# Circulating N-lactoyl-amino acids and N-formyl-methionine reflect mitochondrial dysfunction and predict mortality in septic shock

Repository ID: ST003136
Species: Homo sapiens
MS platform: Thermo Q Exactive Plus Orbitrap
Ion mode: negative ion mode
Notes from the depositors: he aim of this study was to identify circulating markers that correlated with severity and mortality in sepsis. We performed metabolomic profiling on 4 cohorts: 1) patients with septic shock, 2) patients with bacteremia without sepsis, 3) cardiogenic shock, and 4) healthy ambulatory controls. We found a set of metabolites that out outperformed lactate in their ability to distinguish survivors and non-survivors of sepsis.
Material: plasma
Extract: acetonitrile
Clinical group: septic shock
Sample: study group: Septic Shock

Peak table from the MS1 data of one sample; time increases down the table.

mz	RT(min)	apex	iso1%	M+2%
179.108	4.93	5.8e4	-	-
158.989	4.93	4.6e4	-	-
357.111	4.95	7.5e5	15	-
158.046	4.95	5.5e5	-	-
529.191	4.95	4.5e5	-	-
112.052	4.95	3.3e5	-	-
399.130	4.95	3.1e5	-	-
185.057	4.95	2.9e5	-	-
338.109	4.95	2.3e5	-	-
292.140	4.95	2.2e5	-	-
255.088	4.95	1.4e5	-	-
192.029	4.95	9.6e4	-	-
285.095	4.95	8.3e4	-	-
326.121	4.95	7.3e4	-	-
199.060	4.95	4.9e4	-	-
183.963	4.95	4.6e4	-	-
94.005	4.95	4.0e4	-	-
103.004	4.97	6.5e5	-	-
123.056	4.97	2.0e5	-	-
334.081	4.97	1.5e5	-	-
102.056	4.98	5.1e5	-	-
144.067	4.98	4.9e5	-	-
293.069	4.98	4.3e5	-	-
247.040	4.98	1.3e5	-	-
247.094	4.98	1.2e5	-	-
202.109	4.98	8.8e4	-	-
118.969	4.98	7.0e4	-	-
101.061	5.00	9.7e5	-	-
98.025	5.00	4.8e5	-	-
206.010	5.00	4.7e5	-	-
245.043	5.00	4.3e5	-	-
128.072	5.00	3.9e5	-	-
193.018	5.00	3.6e5	-	-
287.161	5.00	2.3e5	-	-
116.972	5.00	2.0e5	-	-
589.271	5.00	1.5e5	-	-
108.030	5.00	7.5e4	-	-
90.010	5.00	7.1e4	-	-
142.051	5.02	7.3e5	-	-
291.103	5.02	5.7e5	-	-
264.088	5.02	3.3e5	-	-
264.035	5.02	3.2e5	-	-
340.125	5.02	2.3e5	-	-
213.113	5.02	1.8e5	-	-
346.145	5.02	1.7e5	-	-
78.986	5.02	1.3e5	-	-
122.025	5.02	9.2e4	-	-
242.052	5.04	9.3e5	-	-
210.088	5.04	9.3e5	-	-
366.118	5.04	8.7e5	-	-
79.957	5.04	7.9e5	-	-
370.181	5.04	7.8e5	-	-
355.146	5.04	6.8e5	-	-
248.072	5.04	5.6e5	-	-
326.146	5.04	5.3e5	-	-
241.108	5.04	4.3e5	-	-
202.072	5.04	4.0e5	-	-
172.098	5.04	3.5e5	-	-
163.025	5.04	3.3e5	-	-
173.093	5.04	3.2e5	-	-
125.007	5.04	3.1e5	-	-
512.171	5.04	2.9e5	-	-
305.023	5.04	2.9e5	-	-
203.067	5.04	2.8e5	-	-
332.166	5.04	2.5e5	-	-
390.152	5.04	2.3e5	-	-
71.765	5.04	2.2e5	-	-
306.087	5.04	1.9e5	-	-
231.099	5.04	1.9e5	-	-
545.245	5.04	1.7e5	-	-
371.126	5.04	1.7e5	-	-
178.044	5.04	1.5e5	-	-
283.068	5.04	1.5e5	-	-
209.067	5.04	1.4e5	-	-
201.088	5.04	1.3e5	-	-
302.155	5.04	1.2e5	-	-
132.067	5.06	1.0e6	-	-
219.045	5.06	7.1e5	-	-
222.047	5.06	6.9e5	-	-
506.151	5.06	6.0e5	17	-
185.057	5.06	5.7e5	-	-
348.051	5.06	4.4e5	-	-
296.135	5.06	4.1e5	-	-
353.157	5.06	4.1e5	-	-
176.039	5.06	4.0e5	-	-
185.067	5.06	3.8e5	-	-
299.136	5.06	3.8e5	-	-
369.121	5.06	3.6e5	-	-
313.115	5.06	2.7e5	-	-
147.030	5.06	2.7e5	-	-
356.102	5.06	2.7e5	-	-
160.025	5.06	2.5e5	-	-
205.052	5.06	2.2e5	-	-
334.126	5.06	1.9e5	-	-
404.708	5.06	1.8e5	-	-
375.141	5.06	1.6e5	-	-
99.020	5.06	1.4e5	-	-
176.056	5.06	1.3e5	-	-
204.088	5.06	1.1e5	-	-
272.098	5.08	5.3e5	-	-
275.108	5.08	5.1e5	-	-
394.135	5.08	4.8e5	-	-
241.093	5.08	4.6e5	-	-
201.113	5.08	4.3e5	-	-
132.038	5.08	4.2e5	-	-
127.001	5.08	4.1e5	-	-
129.019	5.08	3.7e5	-	-
130.051	5.08	3.2e5	-	-
335.649	5.08	3.0e5	-	-
120.057	5.08	3.0e5	-	-
264.072	5.08	2.9e5	-	-
101.021	5.08	1.9e5	-	-
293.176	5.08	1.8e5	-	-
344.135	5.08	1.6e5	-	-
167.046	5.08	1.3e5	-	-
114.992	5.08	1.0e5	-	-
133.051	5.10	4.0e5	-	-
179.067	5.10	4.0e5	-	-
113.029	5.10	3.2e5	-	-
311.666	5.10	2.9e5	-	-
185.087	5.10	2.1e5	-	-
215.047	5.10	1.8e5	-	-
192.034	5.10	1.5e5	-	-
225.054	5.10	1.5e5	-	-
246.981	5.10	1.4e5	-	-
133.039	5.10	1.1e5	-	-
140.055	5.12	9.8e5	-	-
312.094	5.12	9.6e5	-	-
237.091	5.12	8.3e5	-	-
223.020	5.12	7.0e5	-	-
143.024	5.12	5.3e5	-	-
259.077	5.12	4.5e5	-	-
401.698	5.12	4.4e5	29	-
378.151	5.12	4.3e5	-	-
318.114	5.12	4.0e5	-	-
145.062	5.12	3.2e5	-	-
407.096	5.12	3.1e5	-	-
86.025	5.12	3.1e5	-	-
401.076	5.12	3.0e5	-	-
547.169	5.12	2.8e5	-	-
278.118	5.12	2.8e5	-	-
178.975	5.12	2.7e5	-	-
201.038	5.12	2.4e5	-	-
84.009	5.12	2.3e5	-	-
223.058	5.12	2.0e5	-	-
89.052	5.12	2.0e5	-	-
185.160	5.12	1.4e5	-	-
184.991	5.12	1.4e5	-	-
283.103	5.12	1.3e5	-	-
113.065	5.12	1.1e5	-	-
213.125	5.12	1.0e5	-	-
70.994	5.12	9.9e4	-	-
162.059	5.14	1.0e6	-	-
311.110	5.14	7.1e5	-	-
112.017	5.14	5.7e5	-	-
452.224	5.14	4.4e5	-	-
261.059	5.14	4.1e5	-	-
156.027	5.14	4.1e5	-	-
134.977	5.14	3.2e5	-	-
88.040	5.14	3.1e5	-	-
271.067	5.14	2.9e5	-	-
76.023	5.14	2.8e5	-	-
375.130	5.14	2.4e5	-	-
88.997	5.14	2.3e5	-	-
327.101	5.14	2.2e5	-	-
111.009	5.14	1.8e5	-	-
382.184	5.14	1.7e5	-	-
243.135	5.14	1.3e5	-	-
339.141	5.14	1.2e5	-	-
89.034	5.14	1.1e5	-	-
243.056	5.14	1.1e5	-	-
193.035	5.14	1.1e5	-	-
110.025	5.14	9.3e4	-	-
115.040	5.16	9.8e5	-	-
153.017	5.16	8.9e5	-	-
244.094	5.16	8.1e5	-	-
163.061	5.16	8.0e5	-	-
310.097	5.16	7.9e5	16	-
225.062	5.16	7.9e5	-	-
171.066	5.16	6.2e5	-	-
364.137	5.16	6.1e5	-	-
107.035	5.16	5.7e5	-	-
231.082	5.16	5.6e5	-	-
159.077	5.16	5.4e5	-	-
192.045	5.16	5.1e5	-	-
370.156	5.16	4.2e5	-	-
553.189	5.16	4.1e5	-	-
101.021	5.16	3.6e5	-	-
321.080	5.16	3.6e5	-	-
153.092	5.16	3.6e5	-	-
267.079	5.16	3.3e5	-	-
316.116	5.16	3.3e5	-	-
120.045	5.16	3.0e5	-	-
567.318	5.16	3.0e5	-	-
377.146	5.16	2.6e5	-	-
94.039	5.16	2.3e5	-	-
552.192	5.16	2.2e5	-	-
207.051	5.16	2.0e5	-	-
107.042	5.16	1.9e5	-	-
277.087	5.16	1.7e5	-	-
195.051	5.16	1.6e5	-	-
303.112	5.16	1.3e5	-	-
112.040	5.16	1.1e5	-	-
130.041	5.16	1.1e5	-	-
99.009	5.18	1.0e6	-	-
425.141	5.18	1.0e6	18	-
97.030	5.18	9.1e5	-	-
148.052	5.18	9.0e5	-	-
104.035	5.18	8.0e5	-	-
99.045	5.18	7.4e5	-	-
122.045	5.18	6.8e5	-	-
76.040	5.18	6.4e5	-	-
243.124	5.18	5.3e5	-	-
102.046	5.18	5.3e5	-	-
431.161	5.18	4.9e5	-	-
81.035	5.18	3.9e5	-	-
152.056	5.18	3.7e5	-	-
227.079	5.18	3.5e5	-	-
77.016	5.18	3.5e5	-	-
368.049	5.18	3.5e5	-	-
110.045	5.18	3.4e5	-	-
117.033	5.18	3.3e5	-	-
104.062	5.18	3.3e5	-	-
161.038	5.18	2.9e5	-	-
169.070	5.18	2.9e5	-	-
161.052	5.18	2.8e5	-	-
128.005	5.18	2.7e5	-	-
183.060	5.18	2.3e5	-	-
565.302	5.18	2.3e5	-	-
86.052	5.18	2.1e5	-	-
186.077	5.18	1.8e5	-	-
153.059	5.18	1.7e5	-	-
91.059	5.18	1.6e5	-	-
99.028	5.18	1.6e5	-	-
335.129	5.18	1.5e5	-	-
86.001	5.18	1.1e5	-	-
151.059	5.18	9.3e4	-	-
324.072	5.20	9.9e5	-	-
179.063	5.20	6.6e5	-	-
439.161	5.20	5.8e5	-	-
282.119	5.20	3.9e5	-	-
282.084	5.20	2.4e5	-	-
179.069	5.20	2.3e5	-	-
204.051	5.20	1.7e5	-	-
235.020	5.20	1.6e5	-	-
171.027	5.20	1.5e5	-	-
126.031	5.20	8.3e4	-	-
226.083	5.20	8.2e4	-	-
253.056	5.22	7.0e5	-	-
215.067	5.22	6.1e5	-	-
374.129	5.22	5.9e5	-	-
135.037	5.22	5.4e5	-	-
162.041	5.22	3.4e5	-	-
135.039	5.22	3.0e5	-	-
91.004	5.22	2.2e5	-	-
109.041	5.22	2.0e5	-	-
252.074	5.22	1.9e5	-	-
133.014	5.22	1.6e5	-	-
559.209	5.24	2.2e5	-	-
135.040	5.24	1.6e5	-	-
125.036	5.24	1.5e5	-	-
265.093	5.24	1.2e5	-	-
101.061	5.26	9.6e5	-	-
278.070	5.26	7.9e5	-	-
271.006	5.26	6.5e5	-	-
189.003	5.26	6.0e5	-	-
286.025	5.26	4.3e5	-	-
319.067	5.26	3.7e5	-	-
275.054	5.26	2.0e5	-	-
217.108	5.26	2.0e5	-	-
126.020	5.26	1.8e5	-	-
165.019	5.26	1.1e5	-	-
143.071	5.26	9.8e4	-	-
156.012	5.26	9.5e4	-	-
124.015	5.27	9.8e5	-	-
96.021	5.27	8.1e5	-	-
183.029	5.27	6.1e5	-	-
245.043	5.27	6.1e5	-	-
284.145	5.27	5.5e5	-	-
145.014	5.27	5.4e5	-	-
737.052	5.27	3.7e5	-	-
372.042	5.27	3.2e5	-	-
158.082	5.27	3.1e5	-	-
256.094	5.27	3.1e5	-	-
117.929	5.27	2.3e5	-	-
172.025	5.27	1.7e5	-	-
258.986	5.27	1.3e5	-	-
189.041	5.27	1.2e5	-	-
230.103	5.27	1.1e5	-	-
143.108	5.27	9.6e4	-	-
126.905	5.27	6.8e4	-	-
547.042	5.29	8.4e5	-	-
266.946	5.29	7.1e5	-	-
200.986	5.29	5.1e5	-	-
278.981	5.29	3.4e5	-	-
187.098	5.29	3.3e5	-	-
181.001	5.29	2.7e5	-	-
199.969	5.29	2.5e5	-	-
343.995	5.29	2.4e5	-	-
112.999	5.29	1.8e5	-	-
225.088	5.29	1.7e5	-	-
87.020	5.29	1.7e5	-	-
334.841	5.29	9.5e4	-	-
113.036	5.29	6.3e4	-	-
209.030	5.29	5.8e4	-	-
191.020	5.31	3.9e5	-	-
293.114	5.31	3.7e5	-	-
167.095	5.31	3.5e5	-	-
211.028	5.31	3.5e5	-	-
209.067	5.31	3.4e5	-	-
166.998	5.31	2.1e5	-	-
346.079	5.31	1.9e5	-	-
285.002	5.31	1.8e5	-	-
94.005	5.31	4.9e4	-	-
322.083	5.33	7.4e5	-	-
373.006	5.33	5.7e5	-	-
529.250	5.33	4.1e5	-	-
171.041	5.33	3.3e5	-	-
415.184	5.33	2.3e5	-	-
123.056	5.33	4.9e4	-	-
366.109	5.35	6.8e5	-	-
379.146	5.35	5.4e5	-	-
372.130	5.35	4.9e5	-	-
160.062	5.35	4.9e5	-	-
117.019	5.35	4.6e5	-	-
157.061	5.35	4.0e5	-	-
88.041	5.35	3.9e5	-	-
219.052	5.35	2.8e5	-	-
264.998	5.35	1.8e5	-	-
283.264	5.35	9.1e4	-	-
92.975	5.35	7.0e4	-	-
302.954	5.35	6.2e4	-	-
84.009	5.37	3.5e5	-	-
94.981	5.37	2.6e5	-	-
146.082	5.37	1.5e5	-	-
142.992	5.37	1.2e5	-	-
145.051	5.37	9.0e4	-	-
103.040	5.39	1.0e6	-	-
590.995	5.39	8.2e5	27	22
119.017	5.39	7.9e5	-	-
181.072	5.39	7.2e5	-	-
179.038	5.39	5.2e5	-	-
141.067	5.39	4.7e5	-	-
269.088	5.39	2.5e5	-	-
277.033	5.39	2.5e5	-	-
247.023	5.39	2.3e5	-	-
688.972	5.39	2.1e5	-	-
217.012	5.39	1.6e5	-	-
244.114	5.39	1.0e5	-	-
628.950	5.39	1.0e5	-	-
134.036	5.39	4.7e4	-	-
343.074	5.41	4.9e5	-	-
187.001	5.41	4.4e5	-	-
233.007	5.41	2.5e5	-	-
190.011	5.41	2.4e5	-	-
200.033	5.41	2.2e5	-	-
435.031	5.41	2.1e5	-	-
168.991	5.41	2.0e5	-	-
283.053	5.41	1.3e5	-	-
441.051	5.41	1.1e5	-	-
214.049	5.41	9.6e4	-	-
726.927	5.41	9.4e4	-	-
267.091	5.41	7.0e4	-	-
394.859	5.41	6.9e4	-	-
296.882	5.41	6.3e4	-	-
375.010	5.41	4.4e4	-	-
336.971	5.43	7.4e5	-	-
434.948	5.43	4.5e5	-	-
156.970	5.43	4.3e5	-	-
156.962	5.43	3.9e5	-	-
240.952	5.43	2.1e5	-	-
435.905	5.43	1.8e5	-	-
201.017	5.43	1.3e5	-	-
230.043	5.43	1.0e5	-	-
854.741	5.43	7.7e4	-	-
490.857	5.45	7.0e5	-	-
238.994	5.45	4.8e5	-	-
338.929	5.45	4.4e5	-	-
436.906	5.45	3.6e5	-	-
882.765	5.45	3.6e5	37	71
191.056	5.45	2.6e5	-	-
650.851	5.45	2.3e5	-	-
532.925	5.45	2.2e5	-	-
650.876	5.45	2.1e5	-	-
534.884	5.45	1.6e5	-	-
338.969	5.45	1.4e5	-	-
436.946	5.45	1.4e5	-	-
393.883	5.45	1.1e5	-	-
736.796	5.45	1.1e5	-	-
239.951	5.45	6.8e4	-	-
840.753	5.45	6.6e4	-	-
588.834	5.47	9.8e5	13	41
784.788	5.47	7.3e5	23	70
454.919	5.47	6.3e5	15	-
141.974	5.47	6.3e5	-	-
132.946	5.47	4.3e5	-	-
354.925	5.47	4.3e5	-	-
844.829	5.47	2.7e5	-	-
214.956	5.47	2.3e5	-	-
171.006	5.47	1.7e5	-	-
